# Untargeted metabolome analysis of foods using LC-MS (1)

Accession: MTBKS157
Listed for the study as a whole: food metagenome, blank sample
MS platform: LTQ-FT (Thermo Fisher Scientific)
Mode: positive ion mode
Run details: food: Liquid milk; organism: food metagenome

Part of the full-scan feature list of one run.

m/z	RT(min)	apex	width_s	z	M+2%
417.920	39.17	3.4e5	20	3	-
683.687	39.17	1.9e5	16	3	-
626.377	39.17	1.7e5	20	2	-
616.284	39.17	1.6e5	16	-	-
830.900	39.17	7.4e4	15	-	-
596.583	39.17	6.5e4	15	-	-
644.969	39.25	8.0e4	20	-	-
878.170	39.33	1.7e5	15	-	-
768.522	39.33	9.8e4	15	-	-
768.649	39.33	6.5e4	15	-	-
866.746	39.59	4.0e5	16	-	-
606.049	39.59	4.0e5	16	-	-
866.886	39.59	3.5e5	16	-	-
866.606	39.59	3.5e5	16	-	-
807.397	39.59	3.3e5	16	1	-
808.066	39.59	3.0e5	16	1	-
605.798	39.59	3.0e5	16	2	-
758.527	39.59	2.3e5	16	-	-
758.402	39.59	2.2e5	31	-	-
758.652	39.59	1.9e5	16	-	-
758.778	39.59	1.5e5	16	-	-
989.959	39.59	7.2e4	26	2	-
990.211	39.59	7.0e4	16	-	-
778.519	39.77	1.5e5	16	-	-
778.391	39.77	1.3e5	16	-	-
778.645	39.77	1.2e5	16	-	-
650.367	39.77	1.1e5	21	-	-
778.767	39.77	1.1e5	26	-	-
542.309	39.77	1.1e5	26	-	-
542.141	39.77	1.0e5	21	3	-
650.569	39.77	8.0e4	21	-	-
812.933	39.86	2.0e5	21	2	-
853.412	39.86	1.7e5	26	2	-
878.169	40.03	5.5e5	20	-	-
878.034	40.03	4.7e5	25	-	-
768.397	40.03	1.6e5	31	-	-
768.775	40.03	1.3e5	15	-	-
344.255	40.03	7.8e4	20	-	-
768.901	40.03	7.0e4	15	-	-
788.641	40.20	1.3e5	21	-	-
788.762	40.20	1.2e5	15	-	-
788.515	40.28	1.8e5	21	-	-
788.390	40.28	1.6e5	21	-	-
889.595	40.46	4.3e5	21	-	-
889.467	40.46	3.6e5	45	-	-
859.024	40.46	1.9e5	16	-	-
778.517	40.46	1.4e5	16	-	-
778.392	40.46	1.2e5	31	-	-
778.643	40.46	9.9e4	21	-	-
778.267	40.46	8.6e4	26	-	-
784.993	40.46	7.5e4	26	-	-
915.326	40.46	6.7e4	25	3	-
784.707	40.46	6.2e4	35	-	-
859.425	40.54	4.8e5	16	-	-
859.626	40.54	4.7e5	16	-	-
1074.030	40.54	2.4e5	16	-	-
1074.280	40.54	2.1e5	16	-	-
860.027	40.54	1.8e5	16	-	-
784.849	40.54	9.4e4	31	-	-
710.342	40.63	8.9e5	20	3	-
1065.508	40.63	1.4e5	15	-	-
180.065	40.79	4.4e5	29	1	-
359.124	40.79	9.2e4	25	-	-
1195.591	40.86	3.1e5	24	-	-
592.136	41.03	2.5e5	15	-	-
592.336	41.03	2.0e5	21	-	-
591.936	41.03	1.4e5	21	-	-
493.614	41.03	1.3e5	15	-	-
493.781	41.03	1.0e5	15	-	-
493.447	41.03	6.4e4	15	-	-
491.287	41.11	2.3e5	19	1	-
875.620	41.11	1.9e5	15	-	-
1094.019	41.11	1.9e5	29	-	-
1093.769	41.11	1.5e5	25	2	-
875.820	41.11	1.1e5	34	-	-
1093.513	41.11	7.0e4	40	-	-
876.020	41.11	6.7e4	15	-	-
886.304	41.20	2.4e6	15	-	-
886.638	41.20	1.9e6	15	-	-
886.137	41.20	1.6e6	15	3	-
886.974	41.20	7.2e5	20	-	-
885.968	41.20	6.3e5	15	-	-
893.975	41.20	4.0e5	24	3	-
766.697	41.20	2.8e5	19	-	-
893.808	41.20	2.6e5	24	3	-
392.271	41.20	1.2e5	15	-	-
895.458	41.20	1.2e5	15	-	-
766.982	41.20	9.3e4	29	-	-
670.857	41.20	7.8e4	24	-	-
670.732	41.20	6.2e4	19	-	-
874.466	41.27	5.1e5	19	-	-
1049.167	41.27	4.9e5	19	-	-
874.296	41.27	4.3e5	19	3	-
874.800	41.27	3.6e5	19	-	-
766.550	41.27	2.9e5	24	-	-
874.129	41.27	1.2e5	24	-	-
893.637	41.27	1.2e5	19	-	-
624.749	41.36	4.8e5	23	-	-
624.949	41.36	4.2e5	23	-	-
520.958	41.36	3.5e5	23	-	-
520.791	41.36	3.5e5	23	3	-
624.548	41.36	3.0e5	19	1	-
625.150	41.36	3.0e5	23	-	-
520.624	41.36	1.9e5	23	-	-
625.350	41.36	1.6e5	14	-	-
780.686	41.36	1.5e5	14	2	-
521.293	41.36	1.1e5	18	-	-
780.435	41.36	8.2e4	26	2	-
462.271	41.43	9.4e5	19	2	-
878.462	41.51	1.6e5	16	-	-
711.834	41.51	1.5e5	20	-	-
878.264	41.51	1.2e5	16	-	-
1093.770	41.51	9.7e4	14	-	-
875.220	41.51	9.5e4	16	-	-
1015.503	41.59	1.4e5	21	2	-
621.348	41.59	1.2e5	21	-	-
864.459	41.59	6.3e4	17	-	-
621.097	41.59	6.1e4	21	-	-
932.133	41.70	1.4e5	16	3	-
699.601	41.70	1.3e5	16	-	-
546.774	41.79	1.3e6	15	2	-
810.405	41.79	3.2e5	21	2	-
810.156	41.79	2.0e5	27	2	-
1080.205	41.79	1.5e5	31	-	-
1080.876	41.79	8.0e4	22	-	-
808.834	41.87	1.4e5	20	-	-
808.634	41.87	1.3e5	20	-	-
809.035	41.87	1.2e5	20	-	-
808.432	41.87	6.9e4	20	1	-
681.922	42.04	9.3e4	16	-	-
830.398	42.14	8.6e4	22	-	-
751.198	42.23	2.6e5	21	-	-
751.399	42.23	1.9e5	21	-	-
356.183	42.23	1.9e5	21	-	-
751.599	42.23	1.2e5	21	-	-
626.332	42.23	9.2e4	15	-	-
632.857	42.31	2.6e5	20	2	-
761.747	42.31	6.2e4	35	-	-
707.730	42.39	4.4e5	25	-	-
707.564	42.39	3.5e5	25	2	-
849.076	42.39	1.9e5	25	-	-
849.276	42.39	1.7e5	25	-	-
606.770	42.39	1.7e5	30	-	-
606.627	42.39	1.6e5	25	-	-
606.913	42.39	1.6e5	30	-	-
708.232	42.39	1.5e5	25	-	-
848.875	42.39	1.5e5	25	-	-
607.057	42.39	1.4e5	25	-	-
980.308	42.39	1.1e5	25	-	-
980.109	42.39	1.0e5	25	-	-
849.478	42.39	1.0e5	20	-	-
979.905	42.39	9.2e4	20	-	-
607.200	42.39	7.3e4	25	-	-
848.675	42.39	7.0e4	25	1	-
740.247	42.39	7.0e4	25	2	-
740.081	42.39	6.4e4	25	3	-
707.398	42.48	1.4e5	30	-	-
272.186	42.48	6.5e4	20	-	-
845.413	42.56	2.1e6	20	2	-
660.370	42.56	9.4e5	15	3	-
1139.053	42.56	6.0e5	20	2	-
759.703	42.56	3.5e5	20	3	-
563.945	42.56	3.0e5	20	3	-
724.243	42.64	3.7e5	29	3	-
621.067	42.64	1.6e5	34	-	-
868.891	42.64	1.3e5	29	-	-
723.909	42.64	1.3e5	25	1	-
869.090	42.64	1.2e5	29	-	-
620.781	42.64	1.1e5	34	-	-
868.690	42.64	9.3e4	25	-	-
620.637	42.64	6.2e4	34	-	-
915.289	42.73	4.1e6	15	-	-
915.488	42.73	3.6e6	15	-	-
915.089	42.73	3.2e6	15	1	-
915.688	42.73	2.5e6	15	-	-
915.889	42.73	1.4e6	15	-	-
914.888	42.73	1.4e6	15	-	-
1143.859	42.73	9.5e5	15	-	-
1144.104	42.73	8.2e5	15	-	-
647.600	42.73	4.6e5	15	2	-
647.349	42.73	3.6e5	15	2	-
724.076	42.73	3.1e5	29	3	-
763.075	42.73	2.1e5	15	-	-
620.923	42.73	1.4e5	29	-	-
798.111	42.73	1.0e5	24	-	-
621.209	42.73	8.6e4	34	-	-
763.409	42.73	6.8e4	29	-	-
901.081	42.81	1.2e6	19	-	-
901.280	42.81	1.1e6	14	-	-
900.881	42.81	9.4e5	14	-	-
901.481	42.81	7.3e5	14	-	-
900.682	42.81	4.1e5	29	-	-
901.681	42.81	3.9e5	14	-	-
1126.098	42.81	3.3e5	14	-	-
1125.848	42.81	2.9e5	29	-	-
798.281	42.81	1.0e5	20	-	-
903.074	42.89	1.7e5	34	-	-
798.446	42.89	6.6e4	29	-	-
566.516	42.97	2.4e6	19	-	-
566.717	42.97	1.9e6	19	-	-
